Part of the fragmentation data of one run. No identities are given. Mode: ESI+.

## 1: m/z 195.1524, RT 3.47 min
(53.0396, 70)
(55.0554, 65)
(62.9170, 44)
(70.0662, 952)
(81.0343, 50)
(83.0866, 145)
(89.0610, 518)
(93.0717, 58)
(116.9697, 74)
(133.0877, 69)
(138.0679, 74)
(150.1294, 81)
(178.1255, 624)
(195.1522, 999)

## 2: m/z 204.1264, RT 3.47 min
(52.9741, 37)
(55.9352, 57)
(81.0712, 234)
(91.0261, 42)
(95.0868, 45)
(99.0821, 92)
(109.0665, 999)
(123.0821, 255)
(127.0772, 97)
(141.0932, 107)
(164.9309, 48)
(169.0885, 731)
(179.9788, 43)
(187.0995, 74)

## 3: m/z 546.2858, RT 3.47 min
(69.0710, 48)
(72.0819, 297)
(84.0457, 62)
(86.0977, 999)
(102.0564, 97)
(141.0679, 99)
(148.0626, 78)
(159.0789, 123)
(185.1678, 62)
(187.0741, 166)
(247.1324, 167)
(300.1598, 281)
(371.2331, 46)
(399.2289, 107)

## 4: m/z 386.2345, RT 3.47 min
(70.0663, 24)
(81.0710, 25)
(83.0617, 122)
(86.0975, 22)
(93.0460, 54)
(95.0618, 117)
(110.0730, 869)
(111.0568, 24)
(112.0884, 47)
(136.0783, 19)
(156.0788, 143)
(181.0998, 20)
(340.2290, 183)
(386.2337, 999)

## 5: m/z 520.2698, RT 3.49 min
(60.0455, 210)
(70.0663, 197)
(84.0456, 270)
(86.0977, 999)
(102.0564, 599)
(155.0832, 179)
(173.0949, 440)
(173.1309, 560)
(199.0742, 149)
(201.0900, 489)
(201.1268, 194)
(270.1117, 421)
(288.1234, 305)
(383.1975, 327)

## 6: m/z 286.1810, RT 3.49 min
(58.0662, 18)
(69.0710, 20)
(70.0662, 999)
(75.0564, 29)
(86.0613, 18)
(86.0976, 165)
(116.0724, 305)
(127.0885, 245)
(143.1203, 100)
(148.8571, 21)
(155.0839, 197)
(229.1580, 45)
(251.0980, 28)
(286.1805, 133)

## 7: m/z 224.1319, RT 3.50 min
(58.0662, 114)
(60.0819, 100)
(77.0396, 37)
(79.0554, 202)
(91.0556, 148)
(93.0713, 629)
(95.0505, 38)
(105.0460, 30)
(119.0509, 82)
(121.0666, 198)
(155.9766, 23)
(165.0571, 382)
(200.9756, 34)
(224.1313, 999)

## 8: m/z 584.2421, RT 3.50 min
(54.9967, 50)
(70.0662, 88)
(84.0458, 111)
(88.0408, 63)
(129.1045, 57)
(245.0304, 61)
(271.9543, 62)
(295.9431, 57)
(357.7616, 63)
(398.1734, 67)
(584.2410, 999)

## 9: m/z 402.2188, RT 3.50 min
(70.0662, 187)
(81.0711, 227)
(84.0821, 228)
(99.0455, 166)
(101.0250, 100)
(102.0932, 129)
(110.0730, 506)
(123.1188, 389)
(145.0518, 511)
(164.1207, 91)
(166.0635, 88)
(202.1103, 995)
(237.1381, 199)
(402.2181, 999)

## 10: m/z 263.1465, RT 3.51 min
(56.0506, 168)
(61.0118, 77)
(70.0662, 68)
(86.0977, 999)
(104.0545, 267)
(129.9022, 37)
(133.0344, 44)
(133.0861, 43)
(147.0662, 43)
(150.0607, 171)
(169.1361, 55)
(189.0767, 76)
(206.1033, 46)
(263.1463, 181)

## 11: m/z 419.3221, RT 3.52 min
(57.0710, 434)
(70.0662, 57)
(71.0866, 999)
(72.0818, 123)
(85.1024, 471)
(86.0976, 70)
(127.1502, 46)
(149.0255, 859)
(314.3746, 36)
(393.3289, 37)

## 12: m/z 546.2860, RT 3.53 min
(69.0709, 52)
(72.0819, 289)
(84.0455, 59)
(86.0977, 999)
(102.0565, 104)
(141.0680, 103)
(148.0626, 80)
(159.0788, 111)
(185.1676, 61)
(187.0741, 168)
(213.1627, 49)
(247.1323, 186)
(300.1597, 300)
(399.2293, 119)

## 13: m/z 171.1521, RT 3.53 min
(55.0553, 250)
(71.9305, 66)
(72.0455, 919)
(83.0867, 252)
(89.0722, 878)
(89.9413, 197)
(107.9521, 130)
(111.0459, 66)
(111.0821, 80)
(125.9628, 59)
(130.9686, 232)
(148.9793, 437)
(153.0934, 58)
(171.1518, 999)

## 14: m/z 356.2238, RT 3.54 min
(70.0662, 28)
(83.0613, 58)
(93.0461, 72)
(95.0617, 146)
(110.0729, 999)
(122.0034, 32)
(156.0790, 180)
(208.9538, 30)
(251.1480, 32)
(310.2164, 213)
(356.2231, 962)

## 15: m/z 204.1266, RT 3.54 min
(79.0553, 42)
(81.0712, 242)
(95.0864, 28)
(95.9020, 24)
(99.0821, 47)
(109.0665, 999)
(111.0456, 76)
(120.9450, 29)
(123.0237, 24)
(123.0824, 271)
(127.0776, 57)
(141.0930, 95)
(169.0885, 605)
(187.0994, 74)

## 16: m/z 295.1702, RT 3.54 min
(84.0456, 42)
(86.0977, 49)
(91.0556, 200)
(103.0556, 15)
(119.0511, 158)
(120.0826, 165)
(121.0664, 26)
(132.1039, 18)
(134.0831, 16)
(136.0778, 999)
(162.0436, 21)
(166.0890, 59)
(249.1632, 25)
(295.1700, 79)

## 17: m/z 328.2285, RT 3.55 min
(55.0553, 23)
(67.9593, 14)
(69.0710, 41)
(70.0662, 243)
(72.0819, 299)
(86.0977, 999)
(110.0731, 20)
(116.0724, 879)
(120.0827, 36)
(185.1675, 345)
(213.1630, 277)
(215.1429, 19)
(217.7990, 14)

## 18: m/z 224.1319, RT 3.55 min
(58.0663, 156)
(60.0819, 97)
(79.0555, 251)
(91.0556, 185)
(93.0713, 731)
(95.0503, 48)
(105.0462, 40)
(113.9652, 39)
(119.0510, 84)
(121.0667, 235)
(155.9768, 26)
(165.0571, 400)
(200.9763, 38)
(224.1315, 999)

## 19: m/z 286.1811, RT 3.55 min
(51.0243, 18)
(58.0665, 23)
(69.0709, 38)
(70.0662, 999)
(75.0565, 48)
(86.0977, 352)
(116.0724, 804)
(127.0886, 308)
(128.0001, 18)
(143.1198, 238)
(155.0838, 197)
(171.1147, 40)
(229.1580, 55)
(286.1807, 99)

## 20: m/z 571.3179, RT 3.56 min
(70.0662, 999)
(72.0819, 224)
(84.0457, 81)
(86.0977, 194)
(102.0567, 75)
(129.0677, 38)
(133.0627, 58)
(170.1204, 32)
(197.1317, 44)
(213.0899, 94)
(215.1423, 207)
(230.1170, 878)
(243.1376, 72)
(329.1871, 48)

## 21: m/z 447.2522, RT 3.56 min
(55.0553, 102)
(60.0455, 165)
(72.0818, 999)
(84.0457, 115)
(86.0977, 255)
(102.0565, 192)
(126.0569, 53)
(132.1038, 158)
(173.1313, 86)
(201.1263, 338)
(219.1372, 390)
(229.1215, 331)
(316.1550, 70)
(429.2384, 57)

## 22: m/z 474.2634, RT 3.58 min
(70.0663, 135)
(72.0818, 999)
(84.0457, 181)
(86.0977, 238)
(102.0564, 160)
(115.0884, 89)
(129.1039, 94)
(132.1037, 88)
(143.0834, 113)
(214.1214, 187)
(243.1373, 237)
(244.0959, 96)
(261.1487, 100)
(343.1651, 160)

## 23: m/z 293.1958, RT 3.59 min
(61.9909, 48)
(62.0612, 91)
(81.0713, 292)
(84.0820, 172)
(95.0868, 49)
(99.0453, 95)
(101.0249, 64)
(102.0929, 999)
(123.1186, 372)
(145.0514, 276)
(193.1412, 500)
(202.1100, 334)
(293.1945, 491)

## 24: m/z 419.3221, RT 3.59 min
(57.0710, 480)
(70.0664, 49)
(71.0866, 999)
(72.0818, 122)
(74.0611, 61)
(85.1024, 505)
(86.0975, 55)
(89.0232, 43)
(102.9580, 46)
(127.0883, 61)
(149.0257, 858)
(180.1041, 52)
(244.1143, 49)
(296.8254, 47)

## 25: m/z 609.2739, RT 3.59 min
(84.0825, 78)
(86.0976, 120)
(91.8917, 59)
(238.1659, 62)
(260.8713, 63)
(292.9453, 57)
(379.6789, 68)
(592.2412, 151)
(609.2736, 999)

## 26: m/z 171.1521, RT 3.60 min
(55.0553, 165)
(71.9304, 72)
(72.0455, 999)
(83.0868, 307)
(89.0723, 845)
(89.9413, 243)
(107.9519, 137)
(111.0458, 162)
(111.0821, 97)
(125.9632, 68)
(130.9685, 245)
(148.9795, 491)
(153.0931, 74)
(171.1520, 949)

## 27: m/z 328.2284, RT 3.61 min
(55.0552, 17)
(69.0710, 32)
(70.0662, 289)
(72.0818, 285)
(86.0977, 999)
(106.0071, 13)
(116.0723, 998)
(138.1581, 12)
(185.1677, 425)
(213.1629, 339)
(215.1423, 29)

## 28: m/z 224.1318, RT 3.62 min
(58.0662, 131)
(60.0818, 71)
(77.0395, 31)
(79.0554, 224)
(91.0556, 186)
(93.0713, 659)
(95.0507, 45)
(105.0462, 44)
(113.9654, 22)
(119.0509, 75)
(121.0667, 214)
(155.9768, 48)
(165.0572, 391)
(224.1313, 999)

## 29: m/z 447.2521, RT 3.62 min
(55.0553, 85)
(60.0454, 156)
(72.0818, 999)
(84.0456, 106)
(86.0976, 249)
(102.0565, 198)
(126.0569, 48)
(132.1039, 190)
(173.1311, 85)
(201.1263, 366)
(219.1371, 404)
(229.1216, 373)
(316.1545, 76)
(429.2397, 47)

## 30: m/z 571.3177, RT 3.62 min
(70.0662, 975)
(72.0818, 200)
(84.0456, 54)
(86.0976, 198)
(102.0564, 61)
(129.0677, 53)
(133.0628, 86)
(170.1201, 37)
(197.1314, 65)
(213.0899, 101)
(215.1421, 258)
(230.1168, 999)
(243.1371, 88)
(329.1866, 55)

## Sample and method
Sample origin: Mus musculus
Instrument: Q Exactive
Dataset: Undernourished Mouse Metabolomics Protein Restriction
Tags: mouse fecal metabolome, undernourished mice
